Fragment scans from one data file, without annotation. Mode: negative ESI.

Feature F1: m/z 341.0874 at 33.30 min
strong (>30%): 178.9741
weak (<5%): 135.0641

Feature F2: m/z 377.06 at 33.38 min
strong (>30%): 341.1794
medium (5-30%): 345.1047
weak (<5%): 257.2365

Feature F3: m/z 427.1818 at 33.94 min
strong (>30%): 381.2960

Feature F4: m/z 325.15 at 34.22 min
strong (>30%): 279.1705
weak (<5%): 163.0105

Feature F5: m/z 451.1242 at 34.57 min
strong (>30%): 289.1055
weak (<5%): 245.0611

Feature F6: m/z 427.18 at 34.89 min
strong (>30%): 381.2677

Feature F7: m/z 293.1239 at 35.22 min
strong (>30%): 131.0343
medium (5-30%): 112.9370 127.9515 173.1021 275.1183
weak (<5%): 84.9941 89.0053 101.0018 118.9869 179.0155

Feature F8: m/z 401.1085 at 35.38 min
strong (>30%): 355.2029
medium (5-30%): 193.0506
weak (<5%): 238.9784 357.1095 371.3210

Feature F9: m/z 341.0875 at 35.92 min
strong (>30%): 178.9936
medium (5-30%): 135.0691

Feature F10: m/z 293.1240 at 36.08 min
strong (>30%): 131.0396
medium (5-30%): 101.0143 112.9686 173.0406
weak (<5%): 88.8988 119.0087 142.9927 178.9119 247.0502

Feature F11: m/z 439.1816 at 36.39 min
strong (>30%): 393.1820
weak (<5%): 163.0763

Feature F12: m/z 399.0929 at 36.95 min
strong (>30%): 190.9830
medium (5-30%): 175.9866
weak (<5%): 363.1970

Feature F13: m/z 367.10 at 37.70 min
strong (>30%): 193.1431
medium (5-30%): 134.0753
weak (<5%): 173.0895

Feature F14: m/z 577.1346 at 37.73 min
strong (>30%): 407.1991 425.1868
medium (5-30%): 287.1318 289.0822 408.2230 426.2758 451.1744 452.2081 559.1970
weak (<5%): 245.2208 299.1448 560.3725

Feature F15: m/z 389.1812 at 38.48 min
strong (>30%): 371.2159
medium (5-30%): 227.1603 329.2227
weak (<5%): 149.1732 161.0110 281.1169 289.1318 311.2025

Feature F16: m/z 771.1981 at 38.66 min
strong (>30%): 609.2842
medium (5-30%): 610.2828
weak (<5%): 463.1658

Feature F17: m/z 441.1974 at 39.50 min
strong (>30%): 395.2338

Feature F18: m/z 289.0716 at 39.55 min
strong (>30%): 205.0842 245.1351
medium (5-30%): 179.0381 203.1728 206.1014 231.1169 246.1454 247.0682
weak (<5%): 125.0815 137.0530 165.1144 271.1479

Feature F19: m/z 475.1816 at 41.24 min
strong (>30%): 429.1066
medium (5-30%): 162.9943 325.0165
weak (<5%): 234.8561 265.0072

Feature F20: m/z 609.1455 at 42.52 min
strong (>30%): 300.2172 301.0890
medium (5-30%): 302.0696 343.1006 447.1462
weak (<5%): 179.0983 255.0723 271.1391

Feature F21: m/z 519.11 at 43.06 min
strong (>30%): 475.2025
weak (<5%): 353.1403

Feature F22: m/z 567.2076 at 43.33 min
strong (>30%): 329.1966 341.2068 358.9374 520.8416
medium (5-30%): 330.2748 342.2430
weak (<5%): 359.9169 507.1118 550.3166

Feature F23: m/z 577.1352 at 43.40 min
strong (>30%): 407.1699 425.1445
medium (5-30%): 287.1385 289.0927 451.1696 559.3060
weak (<5%): 245.2288 299.1049 491.3839 500.2443 533.1603

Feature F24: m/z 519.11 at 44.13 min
strong (>30%): 269.1176 357.1676
medium (5-30%): 159.0038 431.1862 475.2676

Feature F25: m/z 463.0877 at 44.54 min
strong (>30%): 301.0723
medium (5-30%): 300.0874

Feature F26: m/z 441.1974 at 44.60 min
strong (>30%): 395.2803

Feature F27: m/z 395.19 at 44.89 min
strong (>30%): 263.1474
medium (5-30%): 160.9446
weak (<5%): 124.9334 233.0791 293.1125

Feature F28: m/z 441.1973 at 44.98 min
strong (>30%): 395.3232

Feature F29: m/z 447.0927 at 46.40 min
strong (>30%): 284.0280 285.1002
medium (5-30%): 255.1164 286.1919 327.1274 328.2106
weak (<5%): 151.0479 256.1956 257.1121 299.1506 357.2023 419.2388

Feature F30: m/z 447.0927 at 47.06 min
strong (>30%): 284.0655 285.0804
medium (5-30%): 255.1396 286.0988 327.1273
weak (<5%): 151.0974 227.0916 256.2227 299.1451 328.1283

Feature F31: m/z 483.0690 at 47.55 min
strong (>30%): 447.1301

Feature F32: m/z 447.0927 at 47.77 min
strong (>30%): 301.0819
medium (5-30%): 300.0876

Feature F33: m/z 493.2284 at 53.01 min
strong (>30%): 447.2265

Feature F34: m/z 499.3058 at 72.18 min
strong (>30%): 451.3577 469.3813 481.3787
medium (5-30%): 482.4630
weak (<5%): 452.3852 470.4777

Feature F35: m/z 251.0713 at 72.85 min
strong (>30%): 223.0512 233.0746 251.0686
medium (5-30%): 136.9837 163.1578 176.9166 178.9686 189.1101 191.0583 204.9876 207.1897 208.1262 209.0589 221.1536

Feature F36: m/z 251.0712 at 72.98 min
strong (>30%): 207.1432 208.1506 209.1720 222.1944 223.1599 224.1798
medium (5-30%): 112.8874 149.1294 179.0620 193.9709 195.0502 195.9969 206.1039 210.1669

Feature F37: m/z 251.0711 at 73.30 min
strong (>30%): 251.0720
medium (5-30%): 223.1164
weak (<5%): 149.0003 173.8066 183.0932 194.0750 207.2117 208.0086 209.1335 222.0354 224.1065

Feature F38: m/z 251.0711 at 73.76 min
strong (>30%): 150.0847 207.1899 207.9813 209.0587 222.1592 223.1369 223.9599
medium (5-30%): 164.0712 174.0676 177.9008 193.1066 193.7682 205.8838 249.1104

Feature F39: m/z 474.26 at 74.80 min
strong (>30%): 277.2306
weak (<5%): 214.1285

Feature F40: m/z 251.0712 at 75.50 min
strong (>30%): 205.0306 207.0090 233.0528
medium (5-30%): 136.9985 161.0918 177.0002 179.1003 181.0691 189.2216 191.1014 193.0843 208.0356 209.2634 223.1647

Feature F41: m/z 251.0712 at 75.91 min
strong (>30%): 233.0682 251.0721
medium (5-30%): 163.1467 179.1577 195.1319 205.1616 207.0110 208.0538 209.1422 222.2762 223.1265 224.0086
weak (<5%): 190.9954 215.0626

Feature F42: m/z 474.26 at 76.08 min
strong (>30%): 277.2673

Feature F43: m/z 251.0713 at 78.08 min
strong (>30%): 233.1298 251.0700
medium (5-30%): 136.9736 161.0318 163.0911 179.0966 189.0886 191.0317 205.0987 207.1376 208.2168 214.9365 221.1862 223.1751

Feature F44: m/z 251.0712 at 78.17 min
strong (>30%): 207.0430 233.1566 251.0749
medium (5-30%): 124.9959 137.0198 161.1447 163.1176 177.1360 178.9903 191.0732 205.0593 209.1670 215.0542 223.1922

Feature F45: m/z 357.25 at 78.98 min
strong (>30%): 339.2485
medium (5-30%): 271.2937 313.3082 323.2877 341.2726
weak (<5%): 229.1267 243.1424 245.2136 285.2304 311.2581 315.3660

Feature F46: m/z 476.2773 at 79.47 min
strong (>30%): 279.2675

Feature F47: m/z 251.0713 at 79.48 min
strong (>30%): 191.0656 207.1228 233.1300
medium (5-30%): 125.0500 136.8718 161.1379 165.1458 177.0939 189.0151 193.1069 205.0816 209.0889 214.8933 223.0828

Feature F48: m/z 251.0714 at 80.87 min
strong (>30%): 205.0124 207.1007 233.1064
medium (5-30%): 149.0486 161.0790 167.1585 178.9906 188.9384 190.9851 208.0400 209.1422 221.1716 221.9856 222.9805

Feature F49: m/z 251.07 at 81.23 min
strong (>30%): 205.0797 233.1021
medium (5-30%): 149.0736 161.0382 164.9920 177.1228 179.1325 188.9868 191.1255 207.0989 209.2172 214.9328 221.0824 223.1176

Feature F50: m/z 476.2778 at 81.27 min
strong (>30%): 279.2633

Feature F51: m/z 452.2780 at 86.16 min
strong (>30%): 255.2562
weak (<5%): 195.9988

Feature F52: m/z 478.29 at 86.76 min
strong (>30%): 281.2955

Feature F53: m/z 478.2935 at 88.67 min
strong (>30%): 281.2820

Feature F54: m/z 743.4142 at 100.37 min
strong (>30%): 707.2719
medium (5-30%): 277.2282 429.3145 447.2817
weak (<5%): 211.2285 512.9803

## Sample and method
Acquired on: LTQ-FT
